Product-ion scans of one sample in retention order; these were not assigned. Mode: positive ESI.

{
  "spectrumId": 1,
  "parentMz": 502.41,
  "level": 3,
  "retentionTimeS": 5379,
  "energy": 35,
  "x": [443.3471, 444.3477],
  "RelativeIntensity": [100, 25]
}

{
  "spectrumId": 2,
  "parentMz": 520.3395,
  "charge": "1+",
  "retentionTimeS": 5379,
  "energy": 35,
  "x": [184.0763, 502.3925],
  "RelativeIntensity": [15, 100]
}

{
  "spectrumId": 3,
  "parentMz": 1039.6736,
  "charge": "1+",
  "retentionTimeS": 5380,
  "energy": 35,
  "x": [502.3815, 503.5164, 520.3427, 521.3710, 534.3862, 623.2864],
  "RelativeIntensity": [33, 12, 100, 35, 8, 10]
}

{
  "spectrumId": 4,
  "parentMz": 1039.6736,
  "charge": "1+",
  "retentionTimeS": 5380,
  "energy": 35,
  "x": [502.3817, 503.4476, 504.5507, 520.3960, 521.3755, 522.3785, 534.5045, 623.3016, 624.3548],
  "RelativeIntensity": [32, 35, 7, 100, 83, 27, 7, 8, 15]
}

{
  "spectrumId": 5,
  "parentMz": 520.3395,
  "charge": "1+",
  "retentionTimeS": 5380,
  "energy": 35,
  "x": [184.0015, 185.0380, 502.4871, 503.4603, 504.4952],
  "RelativeIntensity": [25, 8, 5, 83, 100]
}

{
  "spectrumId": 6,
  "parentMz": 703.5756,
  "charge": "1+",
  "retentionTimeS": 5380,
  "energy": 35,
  "x": [296.0158, 346.7018, 355.2858, 520.4189, 559.8308, 563.6951, 564.6622, 601.7963, 627.1796, 685.5775, 686.4955, 687.7090],
  "RelativeIntensity": [4, 9, 5, 6, 4, 33, 16, 5, 4, 12, 78, 100]
}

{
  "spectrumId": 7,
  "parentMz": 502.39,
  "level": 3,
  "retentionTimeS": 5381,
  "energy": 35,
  "x": [443.2611],
  "RelativeIntensity": [100]
}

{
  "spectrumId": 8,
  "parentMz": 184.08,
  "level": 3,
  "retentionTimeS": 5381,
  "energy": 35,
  "x": [59.9272, 85.9531, 104.2734, 124.8718, 158.7477, 165.7576],
  "RelativeIntensity": [7, 100, 5, 46, 26, 6]
}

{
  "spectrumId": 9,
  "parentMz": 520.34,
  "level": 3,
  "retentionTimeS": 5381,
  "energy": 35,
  "x": [184.0389, 502.3967],
  "RelativeIntensity": [22, 100]
}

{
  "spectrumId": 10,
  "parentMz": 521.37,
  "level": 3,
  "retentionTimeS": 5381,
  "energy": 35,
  "x": [184.0921, 503.4432],
  "RelativeIntensity": [15, 100]
}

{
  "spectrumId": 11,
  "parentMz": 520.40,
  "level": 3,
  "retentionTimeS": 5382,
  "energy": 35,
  "x": [184.0542, 502.5108],
  "RelativeIntensity": [13, 100]
}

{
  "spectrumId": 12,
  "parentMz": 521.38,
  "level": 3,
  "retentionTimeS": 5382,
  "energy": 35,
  "x": [184.0365, 503.3456],
  "RelativeIntensity": [17, 100]
}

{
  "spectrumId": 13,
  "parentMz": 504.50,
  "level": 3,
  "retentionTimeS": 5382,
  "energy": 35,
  "x": [444.2424, 445.3643],
  "RelativeIntensity": [20, 100]
}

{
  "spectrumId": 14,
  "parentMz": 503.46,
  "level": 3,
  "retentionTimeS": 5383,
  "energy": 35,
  "x": [218.1040, 443.5389, 444.3550, 445.3624],
  "RelativeIntensity": [5, 24, 100, 45]
}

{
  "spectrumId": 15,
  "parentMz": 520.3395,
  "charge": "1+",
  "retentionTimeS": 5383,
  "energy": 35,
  "x": [184.0633, 502.4840],
  "RelativeIntensity": [20, 100]
}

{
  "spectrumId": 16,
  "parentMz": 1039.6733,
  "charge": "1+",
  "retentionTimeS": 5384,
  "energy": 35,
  "x": [502.4158, 503.4319, 504.4031, 520.4017, 521.3489, 522.4733, 534.3731, 535.4928, 623.4096, 624.3298, 981.5854],
  "RelativeIntensity": [25, 35, 7, 91, 100, 28, 7, 4, 6, 14, 4]
}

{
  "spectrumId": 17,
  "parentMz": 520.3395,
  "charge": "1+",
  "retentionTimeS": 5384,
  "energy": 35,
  "x": [184.0625, 185.0177, 502.3301, 503.4654, 504.4299],
  "RelativeIntensity": [19, 6, 6, 42, 100]
}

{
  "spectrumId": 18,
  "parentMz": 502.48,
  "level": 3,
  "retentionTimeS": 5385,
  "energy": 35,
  "x": [443.2809],
  "RelativeIntensity": [100]
}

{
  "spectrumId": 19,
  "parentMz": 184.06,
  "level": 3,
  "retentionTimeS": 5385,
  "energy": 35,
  "x": [55.8210, 59.8381, 70.8097, 85.9541, 124.8809, 166.1129],
  "RelativeIntensity": [4, 14, 6, 100, 61, 7]
}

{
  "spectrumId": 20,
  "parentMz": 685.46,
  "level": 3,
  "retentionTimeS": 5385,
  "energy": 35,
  "x": [280.5836, 404.3734, 502.3992, 626.4872],
  "RelativeIntensity": [6, 5, 30, 100]
}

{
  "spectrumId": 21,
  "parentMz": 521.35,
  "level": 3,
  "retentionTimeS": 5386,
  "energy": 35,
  "x": [184.0665, 503.4158],
  "RelativeIntensity": [14, 100]
}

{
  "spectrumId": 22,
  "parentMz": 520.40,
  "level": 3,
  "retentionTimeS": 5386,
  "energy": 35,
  "x": [183.9501, 502.3710],
  "RelativeIntensity": [19, 100]
}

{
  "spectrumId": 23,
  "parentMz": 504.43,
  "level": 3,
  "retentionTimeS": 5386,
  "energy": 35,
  "x": [309.3614, 443.6645, 444.3136, 445.2787],
  "RelativeIntensity": [6, 5, 17, 100]
}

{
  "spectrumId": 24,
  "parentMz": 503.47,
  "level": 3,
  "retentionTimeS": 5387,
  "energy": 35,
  "x": [444.1931, 445.3126],
  "RelativeIntensity": [40, 100]
}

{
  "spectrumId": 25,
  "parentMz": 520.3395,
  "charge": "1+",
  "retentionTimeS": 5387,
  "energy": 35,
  "x": [184.0415, 502.4257],
  "RelativeIntensity": [17, 100]
}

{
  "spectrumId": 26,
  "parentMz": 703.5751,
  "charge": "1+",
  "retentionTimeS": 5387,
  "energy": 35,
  "x": [364.1935, 651.5518, 684.9433, 685.6275],
  "RelativeIntensity": [6, 5, 13, 100]
}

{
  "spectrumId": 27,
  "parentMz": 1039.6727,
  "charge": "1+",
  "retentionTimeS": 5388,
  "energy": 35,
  "x": [502.3705, 503.4193, 504.4359, 520.3958, 521.3672, 522.4603, 534.4905, 535.4620, 623.2459, 624.2821, 625.3728],
  "RelativeIntensity": [24, 34, 16, 74, 100, 36, 6, 5, 5, 12, 5]
}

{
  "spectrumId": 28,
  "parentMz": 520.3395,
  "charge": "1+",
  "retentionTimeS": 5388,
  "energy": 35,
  "x": [183.9942, 185.0227, 503.4127, 504.4113],
  "RelativeIntensity": [18, 5, 100, 50]
}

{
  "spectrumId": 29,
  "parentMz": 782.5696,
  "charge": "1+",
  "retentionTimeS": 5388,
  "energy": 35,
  "x": [262.7063, 478.3675, 496.4962, 500.4220, 501.4327, 519.0590, 543.9949, 545.3027, 600.7925, 708.5480, 724.1190, 739.4785, 766.6205, 768.0458],
  "RelativeIntensity": [42, 59, 75, 92, 56, 66, 46, 68, 36, 66, 100, 58, 89, 34]
}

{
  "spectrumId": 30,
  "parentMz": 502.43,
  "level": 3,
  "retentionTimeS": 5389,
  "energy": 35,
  "x": [443.2867],
  "RelativeIntensity": [100]
}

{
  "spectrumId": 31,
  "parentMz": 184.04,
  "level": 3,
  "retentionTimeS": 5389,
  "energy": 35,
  "x": [59.8896, 85.8753, 124.8704],
  "RelativeIntensity": [19, 100, 71]
}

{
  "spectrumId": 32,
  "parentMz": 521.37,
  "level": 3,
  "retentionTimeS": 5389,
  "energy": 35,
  "x": [184.1184, 503.4917],
  "RelativeIntensity": [16, 100]
}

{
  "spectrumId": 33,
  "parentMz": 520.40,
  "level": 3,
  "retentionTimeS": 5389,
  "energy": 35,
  "x": [184.2058, 502.4319],
  "RelativeIntensity": [19, 100]
}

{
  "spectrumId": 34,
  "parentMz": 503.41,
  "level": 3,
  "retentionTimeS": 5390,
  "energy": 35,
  "x": [443.3388, 444.2899, 445.3148],
  "RelativeIntensity": [20, 100, 27]
}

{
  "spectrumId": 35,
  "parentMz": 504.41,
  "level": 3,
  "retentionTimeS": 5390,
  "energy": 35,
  "x": [444.3003, 445.2715],
  "RelativeIntensity": [18, 100]
}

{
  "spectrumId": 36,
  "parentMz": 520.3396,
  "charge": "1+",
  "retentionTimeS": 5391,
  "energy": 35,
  "x": [183.9914, 502.4617, 503.4317],
  "RelativeIntensity": [19, 100, 29]
}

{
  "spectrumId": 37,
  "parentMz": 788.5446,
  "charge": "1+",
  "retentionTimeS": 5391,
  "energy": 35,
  "x": [603.5361, 604.5253],
  "RelativeIntensity": [100, 99]
}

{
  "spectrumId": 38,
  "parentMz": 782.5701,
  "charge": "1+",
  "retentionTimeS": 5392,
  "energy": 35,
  "x": [254.9669, 313.0435, 366.7040, 441.6915, 511.3621, 595.4061, 600.6347, 716.0620],
  "RelativeIntensity": [61, 56, 66, 61, 59, 100, 80, 47]
}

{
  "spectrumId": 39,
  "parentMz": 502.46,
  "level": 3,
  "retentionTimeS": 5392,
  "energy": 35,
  "x": [443.3014, 444.2600],
  "RelativeIntensity": [100, 6]
}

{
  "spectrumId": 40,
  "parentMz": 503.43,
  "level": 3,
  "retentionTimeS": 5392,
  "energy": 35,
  "x": [443.2464, 444.3048],
  "RelativeIntensity": [12, 100]
}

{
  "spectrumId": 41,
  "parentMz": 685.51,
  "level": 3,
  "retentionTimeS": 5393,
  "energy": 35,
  "x": [457.4286, 502.6906, 516.5820, 626.1756],
  "RelativeIntensity": [85, 80, 42, 100]
}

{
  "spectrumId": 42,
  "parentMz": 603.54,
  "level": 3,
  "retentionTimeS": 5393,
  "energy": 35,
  "x": [179.1422, 235.2622, 247.1012, 249.3457, 319.3772, 341.3892, 578.1004],
  "RelativeIntensity": [12, 16, 55, 48, 23, 100, 37]
}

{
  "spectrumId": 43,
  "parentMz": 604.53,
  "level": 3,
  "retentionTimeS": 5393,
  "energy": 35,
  "x": [187.0034, 203.3072, 246.0060, 249.3118, 264.2751, 265.2213, 266.1916, 267.2155, 268.3431, 283.5160, 304.3793, 320.4636, 377.7189, 529.6185],
  "RelativeIntensity": [22, 45, 22, 31, 67, 100, 55, 21, 24, 21, 30, 26, 29, 30]
}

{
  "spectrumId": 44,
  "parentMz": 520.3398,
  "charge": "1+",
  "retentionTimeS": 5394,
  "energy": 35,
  "x": [183.9681, 502.4232, 503.4089],
  "RelativeIntensity": [19, 100, 43]
}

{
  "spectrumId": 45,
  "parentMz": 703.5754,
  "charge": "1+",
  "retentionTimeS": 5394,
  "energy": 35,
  "x": [532.2196, 563.5661, 626.4662, 627.4584, 685.4252, 686.5114, 688.1201],
  "RelativeIntensity": [9, 32, 12, 8, 100, 84, 6]
}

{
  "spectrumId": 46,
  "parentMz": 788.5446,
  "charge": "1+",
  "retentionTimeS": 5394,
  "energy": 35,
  "x": [603.5342, 604.6152],
  "RelativeIntensity": [100, 71]
}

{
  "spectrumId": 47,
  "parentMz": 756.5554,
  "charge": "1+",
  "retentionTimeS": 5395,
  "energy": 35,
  "x": [371.3769, 471.1674, 478.3483, 500.4875, 520.6960, 525.4833, 544.5501, 573.7241, 597.5468, 615.3798, 696.3186, 721.9518, 726.8765, 739.3853],
  "RelativeIntensity": [10, 29, 18, 82, 24, 38, 76, 18, 35, 51, 21, 100, 13, 93]
}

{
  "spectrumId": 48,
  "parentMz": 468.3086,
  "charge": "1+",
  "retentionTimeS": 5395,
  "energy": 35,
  "x": [313.3495, 327.3763, 450.2853],
  "RelativeIntensity": [95, 4, 100]
}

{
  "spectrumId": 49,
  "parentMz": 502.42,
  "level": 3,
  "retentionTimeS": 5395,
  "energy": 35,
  "x": [443.3159, 444.2926],
  "RelativeIntensity": [100, 12]
}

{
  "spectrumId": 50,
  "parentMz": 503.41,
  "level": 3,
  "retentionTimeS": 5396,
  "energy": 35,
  "x": [443.1934, 444.3864],
  "RelativeIntensity": [12, 100]
}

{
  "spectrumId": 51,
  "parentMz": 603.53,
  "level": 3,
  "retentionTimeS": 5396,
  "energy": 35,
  "x": [263.3517, 265.3286, 341.4883, 368.2453],
  "RelativeIntensity": [100, 55, 15, 15]
}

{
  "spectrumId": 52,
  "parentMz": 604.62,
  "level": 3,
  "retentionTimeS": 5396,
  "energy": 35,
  "x": [236.1293, 245.4257, 247.4556, 248.3917, 260.1357, 264.2987, 268.1324, 341.3983, 389.5247, 530.6426],
  "RelativeIntensity": [37, 27, 72, 26, 20, 100, 27, 93, 65, 20]
}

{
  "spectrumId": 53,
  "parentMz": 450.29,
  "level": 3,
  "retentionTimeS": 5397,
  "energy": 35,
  "x": [393.1251, 428.1245],
  "RelativeIntensity": [60, 100]
}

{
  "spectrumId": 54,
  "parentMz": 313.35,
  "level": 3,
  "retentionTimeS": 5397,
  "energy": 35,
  "x": [95.0038, 103.0923, 108.9114, 111.1745, 121.1322, 123.0921, 124.9344, 151.1393, 167.1093, 168.6865, 199.1588, 239.1669, 254.7781, 257.3840],
  "RelativeIntensity": [29, 5, 45, 7, 4, 18, 16, 5, 4, 6, 7, 48, 8, 100]
}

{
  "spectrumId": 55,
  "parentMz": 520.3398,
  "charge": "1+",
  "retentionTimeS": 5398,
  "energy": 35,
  "x": [184.0254, 502.4260, 503.4435],
  "RelativeIntensity": [19, 100, 47]
}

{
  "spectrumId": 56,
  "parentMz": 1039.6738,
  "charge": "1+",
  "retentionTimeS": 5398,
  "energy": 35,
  "x": [502.4206, 520.4257, 534.5676, 623.3473],
  "RelativeIntensity": [33, 100, 7, 12]
}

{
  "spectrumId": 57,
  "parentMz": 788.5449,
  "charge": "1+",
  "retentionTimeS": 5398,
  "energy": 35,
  "x": [603.5280],
  "RelativeIntensity": [100]
}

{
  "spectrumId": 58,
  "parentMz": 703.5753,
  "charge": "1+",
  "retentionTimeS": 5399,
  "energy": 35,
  "x": [563.2932, 685.5181, 686.5438],
  "RelativeIntensity": [7, 100, 27]
}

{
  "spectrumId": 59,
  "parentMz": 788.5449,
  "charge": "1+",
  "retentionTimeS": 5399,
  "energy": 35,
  "x": [603.5442, 604.6045],
  "RelativeIntensity": [65, 100]
}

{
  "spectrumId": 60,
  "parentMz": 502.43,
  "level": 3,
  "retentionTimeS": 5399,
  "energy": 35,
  "x": [443.2607, 444.2790],
  "RelativeIntensity": [100, 13]
}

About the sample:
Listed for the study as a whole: food metagenome, blank sample
Acquired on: LTQ-FT (Thermo Fisher Scientific)
Run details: organism: food metagenome; food: Bread
Data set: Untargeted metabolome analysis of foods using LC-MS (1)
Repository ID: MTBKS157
